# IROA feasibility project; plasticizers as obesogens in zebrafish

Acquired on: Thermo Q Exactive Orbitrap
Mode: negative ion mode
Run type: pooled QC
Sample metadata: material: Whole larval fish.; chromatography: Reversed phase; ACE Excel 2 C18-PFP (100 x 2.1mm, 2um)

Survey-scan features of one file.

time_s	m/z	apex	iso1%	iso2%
3	120.032	2.3e5	-	-
3	110.036	1.6e5	-	-
3	163.908	2.2e5	-	-
3	93.020	1.8e5	-	-
4	132.868	3.4e5	-	-
4	134.865	3.3e5	-	-
4	123.902	1.5e5	-	-
4	165.041	1.0e5	-	-
4	116.928	9.8e4	-	-
4	112.985	2.3e6	3	1
4	170.871	6.1e5	2	63
4	258.916	5.2e5	7	4
4	126.881	3.7e5	-	-
4	128.878	2.3e5	-	-
4	326.902	1.5e5	-	-
4	145.942	1.3e5	-	-
4	102.956	1.3e5	-	-
4	121.029	1.2e5	-	-
4	190.928	7.7e6	4	2
4	146.939	6.4e6	1	1
4	336.859	1.6e6	9	9
4	308.863	1.2e6	8	9
4	180.900	1.1e6	3	32
4	102.948	8.8e5	-	-
4	326.829	6.1e5	10	33
4	187.929	5.5e5	-	-
4	136.910	5.3e5	-	-
4	320.887	4.6e5	-	-
4	188.933	4.6e5	-	-
4	143.939	4.0e5	-	-
4	144.943	3.9e5	-	-
4	180.974	3.7e5	-	-
4	408.788	3.2e5	-	-
4	240.910	3.2e5	7	-
4	96.969	2.4e5	-	-
4	334.862	2.2e5	-	-
4	189.931	1.8e5	-	-
4	298.835	1.8e5	-	-
4	262.858	1.7e5	-	-
4	316.802	1.7e5	-	-
4	196.894	1.6e5	-	-
4	138.907	1.5e5	-	-
4	306.868	1.4e5	-	-
4	476.776	1.3e5	-	-
4	335.861	1.3e5	-	-
4	482.791	1.3e5	-	-
4	178.978	1.3e5	-	-
4	466.817	1.2e5	-	-
4	376.850	1.1e5	-	-
4	318.798	1.0e5	-	-
4	404.845	1.0e5	-	-
4	152.978	1.0e5	-	-
4	137.024	1.0e5	-	-
5	88.003	7.8e5	-	-
5	162.839	4.9e5	-	-
5	188.913	4.1e5	-	-
5	83.024	4.0e5	-	-
5	232.902	3.9e5	5	-
5	144.923	1.4e5	-	-
5	178.884	1.4e5	-	-
5	84.009	1.4e5	-	-
5	103.003	1.3e5	-	-
5	130.014	1.2e5	4	-
5	322.898	1.9e5	-	-
6	197.807	1.2e5	-	-
6	195.811	1.0e5	-	-
7	72.992	3.1e5	-	-
8	92.025	9.9e4	-	-
9	89.991	4.1e5	-	-
9	100.004	5.0e5	4	-
13	89.991	4.5e5	-	-
13	85.004	4.3e5	-	-
13	88.983	1.5e5	-	-
15	88.003	2.0e5	-	-
16	88.965	1.0e5	-	-
17	88.003	1.9e5	-	-
28	88.965	1.0e5	-	-
29	118.998	2.4e5	5	-
31	200.965	8.6e5	-	-
31	156.975	2.1e5	-	-
32	88.987	2.3e7	2	1
32	110.970	4.4e5	-	-
33	116.983	1.6e6	4	1
33	88.003	1.7e5	-	-
34	228.959	1.4e5	-	-
34	202.941	1.1e6	5	2
34	178.978	1.6e6	4	2
34	176.962	3.7e5	4	-
34	150.983	2.9e5	2	-
34	206.972	3.6e5	5	-
35	164.927	1.8e5	-	-
35	180.974	3.7e5	4	-
35	158.978	3.6e5	11	16
35	152.978	2.9e5	-	-
35	244.903	1.1e5	-	-
35	290.947	1.0e5	22	-
36	306.926	1.0e6	7	3
36	272.899	9.2e5	4	2
36	218.946	5.7e5	5	3
36	262.935	4.7e5	7	-
36	146.961	4.7e5	3	-
36	304.914	4.3e5	6	-
36	172.940	3.7e5	3	-
36	402.855	1.9e5	-	-
36	216.930	1.5e5	5	-
36	302.899	1.4e5	5	-
36	156.963	1.3e5	15	-
36	240.928	1.1e5	-	-
36	288.936	1.0e5	22	17
36	150.962	1.0e5	-	-
36	360.879	1.0e5	5	-
36	174.956	3.4e6	3	-
36	404.869	2.5e5	7	3
36	190.928	1.8e5	3	-
36	242.943	1.7e5	-	-
36	271.899	1.5e5	-	-
36	188.913	1.1e5	-	-
36	270.898	9.9e4	-	-
36	146.939	1.7e5	-	-
36	316.888	1.6e5	7	-
36	232.902	1.1e5	-	-
37	170.834	3.2e5	-	-
37	161.093	2.9e5	7	-
37	168.836	2.5e5	-	-
37	172.831	2.4e5	-	-
37	220.939	2.0e5	9	10
37	134.875	9.9e4	-	-
37	226.970	3.3e5	5	-
38	94.996	5.3e5	-	-
38	296.969	2.2e5	-	-
38	278.983	1.0e5	-	-
38	213.106	1.0e5	-	-
38	184.991	2.8e6	-	-
38	141.002	7.9e5	4	-
38	191.000	3.8e5	-	-
38	258.987	1.1e5	-	-
38	147.010	8.4e5	5	-
38	214.997	3.5e5	5	-
38	162.984	1.9e5	-	-
38	266.010	1.7e5	-	-
38	302.976	1.6e5	-	-
38	282.985	1.2e5	-	-
38	193.015	1.0e5	-	-
38	398.980	1.6e5	-	-
39	199.024	6.7e5	4	-
39	267.012	6.5e5	5	-
39	319.025	1.2e5	-	-
39	337.014	4.3e5	13	18
39	268.027	4.0e5	-	-
39	285.001	3.8e5	23	-
39	440.042	1.9e5	-	-
39	509.028	1.5e5	-	-
39	372.053	3.5e5	-	-
39	389.029	3.3e5	10	-
39	232.986	2.5e5	-	-
39	199.037	1.2e5	-	-
39	336.013	1.2e5	-	-
39	301.035	1.1e5	-	-
39	97.011	6.9e6	2	1
39	149.025	4.3e6	4	2
39	217.013	1.9e6	5	2
39	269.026	1.7e6	7	-
39	321.040	1.4e6	8	3
39	164.999	8.6e5	4	-
39	148.025	7.0e5	-	-
39	96.010	5.5e5	-	-
39	320.039	4.2e5	-	-
39	493.053	3.7e5	14	3
39	476.080	3.5e5	-	-
39	216.012	2.8e5	-	-
39	457.017	1.3e5	10	-
39	596.082	1.0e5	-	-
39	632.120	9.9e4	-	-
39	201.039	5.4e6	5	2
39	253.053	3.7e6	6	2
39	305.065	2.0e6	8	3
39	200.039	1.3e6	-	-
39	252.052	1.2e6	-	-
39	357.080	1.1e6	10	3
39	373.052	8.7e5	11	4
39	409.093	8.1e5	11	5
39	425.067	7.8e5	11	5
39	477.082	6.4e5	13	5
39	461.108	5.0e5	12	5
39	356.081	4.7e5	-	-
39	441.042	4.1e5	13	-
39	424.066	3.8e5	-	-
39	529.095	3.5e5	15	6
39	460.107	3.1e5	-	-
39	545.069	2.6e5	18	-
39	528.093	2.1e5	-	-
39	581.111	2.1e5	-	-
39	492.053	1.8e5	-	-
39	597.084	1.6e5	21	-
39	580.109	1.5e5	-	-
39	544.065	1.4e5	-	-
39	649.094	1.3e5	20	-
39	303.065	1.3e5	-	-
39	388.030	1.2e5	-	-
39	561.044	1.2e5	15	-
39	633.123	1.1e5	19	-
39	565.133	1.1e5	19	-
40	304.065	8.3e5	-	-
40	408.095	4.0e5	-	-
40	513.121	2.1e5	17	-
40	512.119	1.6e5	-	-
40	295.026	1.2e5	-	-
40	251.037	1.7e6	6	-
40	250.037	5.5e5	-	-
40	243.013	2.1e5	-	-
40	303.051	1.7e5	-	-
40	198.023	1.7e5	-	-
40	383.006	2.2e5	-	-
40	376.999	1.6e5	15	-
40	146.009	1.6e5	-	-
40	172.026	9.9e4	-	-
40	287.003	3.2e5	-	-
40	156.048	1.0e5	-	-
41	231.099	8.5e5	9	-
41	191.010	4.1e5	-	-
41	243.024	2.7e5	-	-
41	138.996	1.9e5	-	-
41	258.998	1.4e5	-	-
41	206.985	1.3e5	-	-
41	295.039	1.1e5	-	-
41	193.007	1.1e5	-	-
41	86.983	1.0e6	-	-
41	241.008	2.6e5	-	-
41	205.840	1.8e5	-	-
41	102.956	1.5e5	-	-
41	245.024	1.4e5	-	-
41	180.982	1.4e5	-	-
41	188.994	1.3e5	-	-
41	128.968	1.0e5	-	-
41	160.842	2.8e6	-	-
41	162.839	2.6e6	-	-
41	164.836	7.8e5	3	-
41	280.996	6.5e5	7	-
41	183.991	2.2e5	-	-
41	212.987	2.1e5	-	-
41	158.847	1.6e5	-	-
41	136.981	1.6e5	-	-
41	185.995	1.4e5	-	-
41	206.903	1.3e5	-	-
41	212.938	1.2e5	-	-
41	202.909	1.2e5	-	-
41	178.965	1.2e5	-	-
41	230.979	1.1e5	26	58
41	197.807	5.5e6	-	-
41	195.811	4.7e6	2	-
41	199.805	2.8e6	-	-
41	76.954	1.9e6	-	-
41	78.951	1.4e6	-	-
41	130.973	9.6e5	2	31
41	201.802	6.0e5	-	-
41	120.936	5.1e5	-	-
41	118.939	4.7e5	-	-
41	204.906	1.9e5	-	-
41	227.069	1.9e5	-	-
41	122.933	1.6e5	-	-
41	168.078	1.3e5	13	-
42	221.060	4.3e5	22	-
42	239.017	2.9e5	7	-
42	154.062	2.8e5	8	-
42	165.992	2.8e5	-	-
42	96.960	2.7e5	-	-
42	75.953	1.3e5	-	-
42	221.070	2.4e6	8	36
42	220.064	2.1e5	-	-
42	174.015	2.0e5	-	-
42	298.916	1.7e5	16	-
42	104.035	1.5e5	-	-
42	220.010	1.1e5	-	-
42	220.939	9.1e5	7	4
42	92.928	4.3e5	-	-
42	173.104	2.9e5	6	-
42	209.081	2.5e5	7	30
42	80.974	3.0e6	1	44
42	124.007	2.2e6	2	4
42	94.924	2.8e5	-	-
43	132.030	2.7e6	5	1
43	191.020	4.2e6	7	1
43	197.040	3.6e5	-	-
43	111.009	1.5e5	-	-
43	225.099	1.2e6	8	1
43	154.898	3.1e5	-	-
43	156.895	2.1e5	-	-
43	144.869	1.2e5	-	-
43	146.867	1.2e5	-	-
43	250.954	1.6e6	8	31
43	118.051	4.8e5	4	-
43	232.974	3.4e5	7	-
43	286.932	1.9e5	-	-
43	256.975	1.4e5	-	-
43	217.016	3.1e5	6	-
43	288.929	1.3e5	-	-
43	231.978	1.0e5	-	-
44	232.988	6.7e5	8	-
44	146.946	1.8e5	-	-
44	166.027	1.2e5	-	-
44	132.995	7.6e5	2	-
44	304.972	7.4e5	10	3
44	204.980	4.8e5	4	-
44	326.955	1.3e5	-	-
44	177.002	5.6e5	-	-
44	114.984	3.1e5	-	-
44	176.005	2.6e5	-	-
45	202.999	9.9e5	6	18
45	202.002	7.2e5	-	-
45	201.005	1.7e5	-	-
45	130.051	1.7e5	8	-
45	203.983	1.2e5	-	-
45	276.996	1.1e5	-	-
45	246.008	1.9e5	-	-
45	247.005	1.9e5	-	-
45	146.046	1.3e6	6	1
45	164.927	1.3e5	-	-
45	203.997	1.1e5	-	-
45	102.956	9.9e4	-	-
45	239.115	6.1e5	10	-
46	89.991	4.8e5	-	-
46	131.082	2.9e5	-	-
46	174.088	8.6e5	6	-
47	88.965	1.0e5	-	-
48	126.905	1.5e5	-	-
53	88.983	1.7e5	-	-
53	110.970	4.6e5	-	-
54	91.059	1.9e5	3	-
54	201.068	1.0e5	-	-
54	160.061	8.5e5	7	-
54	133.081	3.8e5	4	-
54	89.009	1.0e5	-	-
55	88.965	1.0e5	-	-
60	200.965	9.6e5	-	-
60	174.956	6.8e5	-	-
60	156.975	2.8e5	-	-
61	89.075	1.0e5	-	-
62	267.047	9.5e5	10	9
62	220.939	2.9e5	8	-
62	134.028	1.2e5	-	-
62	289.029	1.2e5	-	-
62	357.042	1.1e5	16	-
63	88.983	1.4e5	-	-
63	89.010	1.1e5	-	-
64	89.991	5.4e5	-	-
65	90.992	2.1e5	3	-
69	88.965	1.0e5	-	-
71	88.983	1.8e5	-	-
72	89.024	9.8e5	3	-
73	157.011	1.2e5	-	-
75	96.969	1.9e5	-	-
75	100.004	3.4e5	-	-
75	72.992	2.5e5	-	-
75	88.003	1.8e5	-	-
77	218.946	1.5e5	-	-
77	146.961	1.1e5	-	-
83	148.044	3.5e5	5	5
84	89.991	5.0e5	-	-
84	88.983	1.8e5	-	-
84	88.899	9.9e4	-	-
85	89.009	1.0e5	-	-
85	89.075	9.9e4	-	-
86	88.965	1.1e5	-	-
88	88.983	1.8e5	-	-
88	89.009	1.1e5	-	-
89	312.942	1.0e5	-	-
89	88.965	1.2e5	-	-
92	228.959	1.2e5	-	-
94	89.991	5.6e5	-	-
96	88.983	1.8e5	-	-
97	89.010	1.1e5	-	-
98	88.899	1.0e5	-	-
98	89.075	1.1e5	-	-
98	306.926	3.5e5	-	-
101	89.991	5.1e5	-	-
101	88.003	1.1e5	-	-
101	88.965	1.0e5	-	-
103	391.032	3.6e5	16	3
104	262.935	1.4e5	-	-
107	72.992	1.6e5	-	-
109	302.996	7.4e5	8	-
109	274.972	1.8e5	-	-
109	408.956	1.2e5	-	-
109	213.001	2.2e5	-	-
109	259.007	1.9e5	-	-
109	420.993	2.0e5	13	-
110	90.992	2.3e5	-	-
110	178.984	1.0e5	-	-
110	190.740	5.0e5	-	-
110	436.966	1.9e5	-	-
110	191.294	8.5e5	-	-
110	613.019	7.7e5	-	-
110	190.749	5.0e5	-	-
110	234.984	1.5e5	-	-
111	179.029	4.1e5	-	-
111	147.030	3.0e5	-	-
111	426.963	2.7e5	-	-
111	392.035	2.1e5	-	-
111	129.019	1.5e6	4	-
111	90.018	2.2e5	-	-
